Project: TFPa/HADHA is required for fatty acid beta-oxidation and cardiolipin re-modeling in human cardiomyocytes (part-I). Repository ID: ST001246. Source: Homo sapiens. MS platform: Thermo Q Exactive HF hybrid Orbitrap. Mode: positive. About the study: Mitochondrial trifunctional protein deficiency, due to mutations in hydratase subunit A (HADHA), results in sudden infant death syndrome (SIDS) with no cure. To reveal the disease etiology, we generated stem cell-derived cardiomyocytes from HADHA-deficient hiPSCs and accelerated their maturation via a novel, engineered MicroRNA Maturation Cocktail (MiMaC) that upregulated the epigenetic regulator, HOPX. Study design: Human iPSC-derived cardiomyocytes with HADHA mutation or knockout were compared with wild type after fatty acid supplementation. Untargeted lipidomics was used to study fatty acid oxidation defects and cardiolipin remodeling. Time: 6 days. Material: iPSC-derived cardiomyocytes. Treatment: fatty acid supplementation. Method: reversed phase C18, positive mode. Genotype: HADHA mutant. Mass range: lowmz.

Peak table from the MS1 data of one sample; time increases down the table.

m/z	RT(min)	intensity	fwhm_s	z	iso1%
764.5565	5.18	1.1e6	3	1	48
192.1439	5.18	9.9e5	4	-	-
129.1022	5.18	5.5e5	17	-	-
192.4002	5.18	3.2e5	4	-	-
214.1087	5.18	2.5e5	5	-	-
740.5566	5.18	2.1e5	5	-	-
380.2794	5.19	9.6e5	8	-	-
214.0775	5.19	9.2e5	21	-	-
236.0739	5.19	7.2e5	13	-	-
219.0475	5.19	5.9e5	6	-	-
216.0949	5.19	5.9e5	7	-	-
159.0303	5.19	5.6e5	4	-	-
214.0738	5.19	4.3e5	7	-	-
212.0741	5.19	3.9e5	4	-	-
325.2203	5.19	3.5e5	7	-	-
185.6403	5.19	2.7e5	4	-	-
187.0575	5.20	3.5e5	9	-	-
152.0472	5.20	2.8e5	7	-	-
447.3470	5.20	2.0e5	14	-	-
131.1623	5.21	1.9e6	34	-	-
436.3421	5.21	4.8e5	7	-	-
160.0228	5.21	3.8e5	6	-	-
158.1538	5.21	1.9e5	3	-	-
188.0547	5.21	3.2e5	3	-	-
195.1573	5.21	3.1e5	8	-	-
911.5619	5.22	1.6e6	3	1	50
816.5893	5.22	1.0e6	3	1	63
932.6218	5.22	1.0e6	3	-	-
198.8987	5.22	4.8e5	4	-	-
915.5962	5.22	3.4e5	2	-	-
762.6006	5.22	3.2e5	2	-	-
886.6305	5.23	2.9e5	4	-	-
198.9042	5.23	2.9e5	3	-	-
198.6478	5.23	8.9e5	3	-	-
674.5115	5.23	7.2e5	3	-	-
655.5655	5.23	7.0e5	3	-	-
198.6535	5.23	5.4e5	3	-	-
183.1489	5.24	1.7e6	4	-	-
183.1541	5.24	1.1e6	4	-	-
720.5807	5.24	8.9e5	4	-	-
183.3998	5.24	4.0e5	3	-	-
756.4015	5.24	3.4e5	3	-	-
210.0583	5.24	1.7e5	6	-	-
732.5322	5.25	9.5e5	3	-	-
124.9998	5.25	7.9e5	2	-	-
180.1594	5.25	5.0e5	13	-	-
579.5349	5.25	3.6e5	3	-	-
183.4044	5.25	2.2e5	4	-	-
708.0112	5.25	4.1e5	3	-	-
164.1363	5.25	3.8e5	8	-	-
811.5580	5.25	2.3e5	3	-	-
746.5102	5.27	1.9e6	4	1	40
181.1285	5.27	1.6e6	4	-	-
196.1484	5.27	1.2e6	4	-	-
196.3935	5.27	1.0e6	4	-	-
807.5694	5.27	8.2e5	3	-	-
181.3794	5.27	7.3e5	3	-	-
196.3991	5.27	5.8e5	4	-	-
181.3843	5.27	4.8e5	4	-	-
202.9027	5.27	2.0e5	3	-	-
196.1427	5.28	2.0e6	4	-	-
780.5889	5.28	1.7e6	4	1	69
181.1336	5.28	1.1e6	4	-	-
583.5089	5.28	6.2e5	3	-	-
523.5196	5.28	5.7e5	2	-	-
202.6521	5.28	4.4e5	8	-	-
522.5968	5.28	2.2e5	2	-	-
196.6446	5.28	2.1e5	2	-	-
842.5795	5.30	1.3e6	5	-	-
798.5995	5.30	5.7e5	5	-	-
792.5523	5.30	8.3e5	5	-	-
746.0607	5.30	2.4e5	2	-	-
304.2077	5.31	6.8e5	5	-	-
734.2063	5.31	6.0e5	3	-	-
184.1403	5.32	9.4e5	3	-	-
609.5235	5.32	6.0e5	3	-	-
484.2819	5.32	2.6e5	6	-	-
882.6059	5.33	1.7e6	3	1	76
772.5231	5.33	1.7e6	3	1	50
187.6376	5.33	1.4e6	4	-	-
187.8831	5.33	1.1e6	3	-	-
187.8881	5.33	5.6e5	4	-	-
793.5555	5.33	3.4e5	5	-	-
188.1344	5.33	2.2e5	3	-	-
865.5793	5.34	1.0e6	3	1	60
191.0703	5.35	2.5e5	3	-	-
304.2143	5.36	1.1e6	3	-	-
523.5194	5.38	8.2e5	3	-	-
760.1930	5.38	1.8e6	4	-	-
766.4077	5.38	1.8e6	3	-	-
190.6495	5.38	1.8e6	5	-	-
754.8297	5.38	1.6e6	3	1	44
771.5753	5.38	1.3e6	6	2	94
761.9637	5.38	5.7e5	4	-	-
190.8953	5.38	4.2e5	5	-	-
124.9998	5.39	1.5e6	4	-	-
735.6065	5.40	1.9e6	3	-	-
787.9157	5.41	1.3e6	4	-	-
754.8688	5.41	1.3e6	4	-	-
736.5480	5.41	9.6e5	3	-	-
760.9603	5.41	1.5e6	5	-	-
765.5991	5.42	1.1e6	3	-	-
304.2103	5.45	1.5e6	5	-	-
202.6524	5.46	2.0e6	3	-	-
202.8973	5.46	1.5e6	3	-	-
832.5828	5.46	1.5e6	4	-	-
814.2470	5.46	1.4e6	2	-	-
814.6127	5.46	1.3e6	3	-	-
202.9030	5.46	1.0e6	4	-	-
606.5536	5.46	9.0e5	5	-	-
787.0061	5.46	8.6e5	4	-	-
197.6366	5.46	5.2e5	5	-	-
787.5180	5.47	1.9e6	5	-	-
778.5688	5.47	6.2e5	5	-	-
785.0870	5.48	6.9e5	4	-	-
824.6163	5.48	1.5e6	3	-	-
758.5684	5.48	7.0e5	7	-	-
605.5499	5.49	2.0e6	6	-	-
817.5778	5.49	1.5e6	12	-	-
825.6200	5.49	1.3e6	2	-	-
797.5882	5.49	1.0e6	2	2	80
812.5385	5.49	8.4e5	3	-	-
197.1537	5.49	8.3e5	3	-	-
744.5884	5.49	8.1e5	5	-	-
760.3167	5.49	7.2e5	3	-	-
833.5853	5.49	6.8e5	3	-	-
809.0835	5.49	5.4e5	5	-	-
782.6070	5.49	5.2e5	5	-	-
772.5264	5.50	5.9e5	2	-	-
638.6074	5.51	4.5e5	3	-	-
798.6306	5.51	4.4e5	4	-	-
625.6233	5.51	3.8e5	4	-	-
216.0950	5.52	7.1e5	7	-	-
519.4600	5.52	4.6e5	2	-	-
796.0738	5.52	1.7e5	3	-	-
560.5033	5.52	1.9e6	4	1	46
233.1120	5.52	4.7e5	2	-	-
122.6042	5.52	1.7e5	2	-	-
830.6382	5.53	3.1e5	4	-	-
518.4567	5.54	8.2e5	3	-	-
728.6046	5.54	7.5e5	3	-	-
668.6185	5.54	7.2e5	3	1	51
574.5192	5.54	5.3e5	2	-	-
818.6058	5.54	5.0e5	3	-	-
824.5541	5.54	3.5e5	2	-	-
780.5860	5.54	3.4e5	3	-	-
135.0838	5.54	5.2e5	9	-	-
631.5665	5.55	3.5e5	3	-	-
159.0303	5.56	6.6e5	6	-	-
834.5983	5.57	9.1e5	4	1	46
577.5188	5.57	5.0e5	3	-	-
139.1229	5.57	4.1e5	3	-	-
179.6314	5.57	3.6e5	4	-	-
748.5254	5.57	3.5e5	4	-	-
908.6205	5.57	2.4e5	2	-	-
816.6256	5.57	2.1e5	3	-	-
131.1624	5.57	1.9e6	13	-	-
740.5199	5.57	1.3e6	3	1	38
214.1015	5.57	9.1e5	2	-	-
179.6359	5.57	3.0e5	4	-	-
138.0914	5.57	2.8e5	3	-	-
998.2889	5.57	2.4e5	2	-	-
756.5526	5.57	1.6e5	3	-	-
214.0740	5.58	4.0e5	2	-	-
739.5467	5.59	2.0e6	4	1	68
203.1505	5.59	4.2e5	6	-	-
818.5800	5.59	3.6e5	4	-	-
759.5733	5.59	3.2e5	9	-	-
203.4016	5.59	2.6e5	4	-	-
198.6481	5.59	1.8e5	5	-	-
214.0801	5.60	9.4e5	4	-	-
214.1016	5.60	7.6e5	2	-	-
610.1838	5.60	2.3e5	5	-	-
158.1540	5.60	2.1e5	8	-	-
130.1613	5.61	3.3e5	9	-	-
758.6045	5.61	1.9e5	4	-	-
192.1348	5.61	2.0e6	3	2	12
564.5350	5.61	1.6e6	3	1	42
798.5964	5.61	1.5e6	4	1	51
863.6356	5.61	1.5e6	5	-	-
764.5605	5.61	1.4e6	4	1	57
192.1404	5.61	1.3e6	3	-	-
192.3857	5.61	1.0e6	3	-	-
627.5343	5.61	9.3e5	3	1	33
179.6402	5.61	8.8e5	3	-	-
803.6639	5.61	7.9e5	4	1	66
809.6515	5.61	7.4e5	3	1	46
192.3913	5.61	6.8e5	3	-	-
546.5244	5.61	6.0e5	2	-	-
824.6165	5.61	5.6e5	3	-	-
179.6451	5.61	5.5e5	3	-	-
777.6477	5.61	5.5e5	2	-	-
855.6579	5.61	4.9e5	3	1	29
179.8913	5.61	4.1e5	2	-	-
447.3468	5.61	3.6e5	4	-	-
732.5535	5.61	3.5e5	3	-	-
714.5423	5.61	3.3e5	2	-	-
764.5949	5.61	3.1e5	2	-	-
732.6109	5.61	2.8e5	2	-	-
338.3416	5.62	1.6e5	6	-	-
214.1013	5.62	9.5e5	4	-	-
279.1772	5.62	1.9e5	2	-	-
770.6396	5.63	2.4e5	5	-	-
186.1352	5.64	4.8e5	4	-	-
759.6382	5.64	2.5e5	4	-	-
214.0739	5.65	3.9e5	6	-	-
338.2324	5.66	1.6e5	3	-	-
657.5815	5.66	8.7e5	4	1	65
186.1402	5.66	4.3e5	5	-	-
888.6470	5.66	4.2e5	4	-	-
187.0575	5.66	3.2e5	7	-	-
230.1400	5.66	3.1e5	6	-	-
265.1434	5.66	2.2e5	4	-	-
186.1439	5.67	1.9e6	3	-	-
791.5659	5.67	1.4e6	4	-	-
186.1493	5.67	1.3e6	2	-	-
934.6380	5.67	9.3e5	2	1	48
186.3948	5.67	8.4e5	3	-	-
367.2672	5.67	7.9e5	6	-	-
720.6646	5.67	7.0e5	4	-	-
818.6014	5.67	7.0e5	4	1	46
774.5659	5.67	6.7e5	3	1	68
782.6057	5.67	6.5e5	7	-	-
325.2203	5.67	6.0e5	2	-	-
809.5860	5.67	5.4e5	3	-	-
186.4000	5.67	5.2e5	4	-	-
492.4045	5.67	4.7e5	2	-	-
413.2663	5.67	4.4e5	3	-	-
436.3421	5.67	4.0e5	4	-	-
864.6381	5.67	3.9e5	7	-	-
194.1174	5.67	3.8e5	4	-	-
811.6697	5.67	3.7e5	2	-	-
381.2829	5.67	3.7e5	2	-	-
788.5185	5.67	3.4e5	3	-	-
692.5227	5.67	3.3e5	2	-	-
820.5833	5.67	3.1e5	4	-	-
464.3735	5.67	2.9e5	2	-	-
199.1521	5.67	2.2e5	4	-	-
166.0975	5.68	3.8e5	8	-	-
142.0040	5.68	3.8e5	2	-	-
724.6018	5.68	3.1e5	3	-	-
180.1594	5.69	4.3e5	10	-	-
721.6677	5.69	3.2e5	3	-	-
124.9998	5.69	2.2e5	10	-	-
559.5171	5.70	1.2e6	4	1	41
180.1441	5.70	1.1e6	4	-	-
533.4427	5.70	8.3e5	6	-	-
180.1492	5.70	7.2e5	4	-	-
191.0702	5.70	7.0e5	18	-	-
824.6431	5.70	5.7e5	2	-	-
180.3950	5.70	4.4e5	4	-	-
783.6092	5.70	3.9e5	7	-	-
180.3998	5.70	2.9e5	4	-	-
810.6809	5.70	2.6e5	2	-	-
610.6244	5.70	5.2e5	4	-	-
581.5727	5.70	4.8e5	4	-	-
198.6481	5.70	2.5e5	3	-	-
582.5937	5.71	1.6e6	4	1	44
203.1503	5.71	1.2e6	5	-	-
515.4127	5.71	8.6e5	5	-	-
134.3811	5.71	4.4e5	4	-	-
134.3842	5.71	3.1e5	4	-	-
193.6471	5.71	1.7e5	4	-	-
798.5414	5.71	1.6e5	3	-	-
203.1564	5.72	7.9e5	5	-	-
816.6288	5.72	5.7e5	5	-	-
793.5920	5.72	3.7e5	8	-	-
282.2798	5.73	2.7e5	6	-	-
771.5737	5.74	9.2e5	6	-	-
801.6195	5.74	7.9e5	5	-	-
748.5297	5.74	7.7e5	5	1	57
203.4012	5.74	6.7e5	5	-	-
792.5887	5.74	5.8e5	9	-	-
888.6457	5.74	5.0e5	3	1	47
188.1362	5.74	4.6e5	5	-	-
516.4162	5.74	4.3e5	3	-	-
203.4071	5.74	4.3e5	4	-	-
192.6482	5.74	3.3e5	5	-	-
188.3874	5.74	2.7e5	3	-	-
181.6328	5.74	2.1e5	3	-	-
203.6525	5.74	1.8e5	4	-	-
602.5175	5.74	1.6e5	6	-	-
186.6480	5.74	1.7e6	5	-	-
186.6533	5.74	1.0e6	4	-	-
186.8988	5.74	7.3e5	5	-	-
186.9041	5.74	4.8e5	4	-	-
808.6220	5.75	2.6e5	4	-	-
188.1413	5.75	2.5e5	7	-	-
158.1539	5.75	2.5e5	3	-	-
800.6160	5.76	1.3e6	7	-	-
121.0284	5.77	2.5e5	13	-	-
759.5711	5.77	2.4e5	5	-	-
864.5723	5.77	7.4e5	7	1	60
325.2205	5.77	3.9e5	9	-	-
258.0976	5.77	2.4e5	6	-	-
213.2306	5.77	2.1e5	6	-	-
781.5851	5.78	2.6e5	2	-	-
214.1019	5.79	9.4e5	7	-	-
219.0475	5.79	5.0e5	23	-	-
200.0737	5.80	5.1e5	11	-	-
279.1412	5.80	2.3e5	3	-	-
209.6545	5.80	2.3e5	3	-	-
214.0739	5.80	4.1e5	4	-	-
142.0040	5.80	2.6e5	3	-	-
210.3136	5.80	1.7e5	3	-	-
151.0280	5.80	1.7e5	2	-	-
775.5428	5.81	9.1e5	9	-	-
214.0800	5.81	8.0e5	3	-	-
841.6412	5.81	6.7e5	4	-	-
135.0837	5.81	5.2e5	13	-	-
800.5566	5.81	4.7e5	4	1	56
784.6211	5.81	3.5e5	5	1	65
130.1613	5.81	3.3e5	30	-	-
381.2830	5.81	3.3e5	7	-	-
199.1521	5.81	1.7e5	4	-	-
821.6721	5.81	1.7e5	3	-	-
214.1109	5.81	1.6e5	3	-	-
247.1665	5.81	1.5e5	14	-	-
860.6142	5.82	1.1e6	5	1	42
818.6033	5.82	1.0e6	4	1	55
847.6898	5.82	9.0e5	5	1	38
698.5095	5.82	4.4e5	4	1	42
732.5900	5.82	3.6e5	5	1	66
634.5411	5.82	2.4e5	5	-	-
767.5829	5.82	2.2e5	3	-	-
352.2483	5.82	3.9e5	9	-	-
214.1464	5.82	1.6e5	11	-	-
301.1409	5.83	1.9e6	7	1	19
590.4909	5.83	3.3e5	3	-	-
338.2327	5.83	3.0e5	5	-	-
265.1435	5.83	1.9e5	9	-	-
625.6233	5.83	1.7e5	2	-	-
138.1311	5.83	1.7e5	3	-	-
685.4357	5.84	1.3e6	3	1	48
1126.0449	5.84	1.3e6	3	1	88
736.5434	5.84	9.5e5	4	1	52
596.5723	5.84	9.3e5	4	1	45
707.4914	5.84	8.3e5	3	-	-
653.6556	5.84	5.2e5	4	1	46
413.2662	5.84	4.7e5	7	-	-
436.3419	5.84	4.3e5	9	1	38
167.0339	5.84	3.9e5	4	-	-
188.0547	5.84	3.9e5	9	-	-
722.5285	5.84	3.7e5	3	-	-
1104.0610	5.84	2.3e5	3	1	68
187.6364	5.84	1.8e5	4	-	-
822.6372	5.85	2.0e6	5	1	56
639.6397	5.85	1.3e6	4	1	43
540.5349	5.85	7.4e5	3	1	33
165.8604	5.85	2.2e5	4	-	-
236.1675	5.85	7.9e5	9	-	-
323.1965	5.85	2.1e5	3	-	-
492.4046	5.86	4.6e5	17	-	-
746.5071	5.86	4.4e5	3	1	45
371.2404	5.86	2.0e5	6	-	-
279.1770	5.86	1.8e5	5	-	-
792.5514	5.87	4.7e5	4	1	52
561.5248	5.87	2.7e5	3	-	-
782.6076	5.87	2.6e5	3	-	-
214.0686	5.87	2.1e5	2	-	-
371.3155	5.87	1.7e5	11	-	-
550.6285	5.87	1.9e6	5	1	43
794.5683	5.87	1.3e6	4	1	39
479.3924	5.87	4.3e5	13	-	-
175.6373	5.87	3.4e5	5	-	-
393.2902	5.87	3.0e5	12	-	-
789.6489	5.87	2.2e5	3	-	-
756.5801	5.87	1.7e5	4	-	-
419.3153	5.87	1.6e5	12	-	-
131.1628	5.88	1.9e6	3	-	-
834.5985	5.88	1.2e6	5	1	53
214.0800	5.88	1.1e6	3	-	-
781.6202	5.88	8.5e5	6	-	-
195.1226	5.88	2.4e5	3	-	-
175.8836	5.88	1.9e5	3	-	-
175.6325	5.89	5.3e5	4	-	-
734.6052	5.89	4.5e5	5	-	-
166.0975	5.89	3.3e5	10	-	-
763.6485	5.89	2.5e5	2	-	-
462.2979	5.89	2.4e5	4	-	-
732.5537	5.89	4.9e5	4	1	51
758.6052	5.90	1.4e6	4	-	-
188.1362	5.91	1.2e6	4	-	-
740.5581	5.91	9.8e5	5	1	38
203.1503	5.91	9.4e5	4	-	-
188.1416	5.91	7.5e5	4	-	-
189.9057	5.91	7.2e5	4	-	-
203.1564	5.91	5.9e5	4	-	-
678.5426	5.91	5.6e5	3	1	47
188.3870	5.91	5.4e5	4	-	-
203.4011	5.91	4.9e5	4	-	-
189.9112	5.91	4.4e5	4	-	-
304.2098	5.91	4.0e5	4	-	-
484.2821	5.91	3.6e5	2	-	-
190.1566	5.91	3.5e5	4	-	-
732.5900	5.91	3.3e5	5	-	-
203.4071	5.91	2.9e5	4	-	-
124.9998	5.91	2.4e5	1	-	-
735.6064	5.91	2.3e5	4	-	-
190.1617	5.91	1.8e5	3	-	-
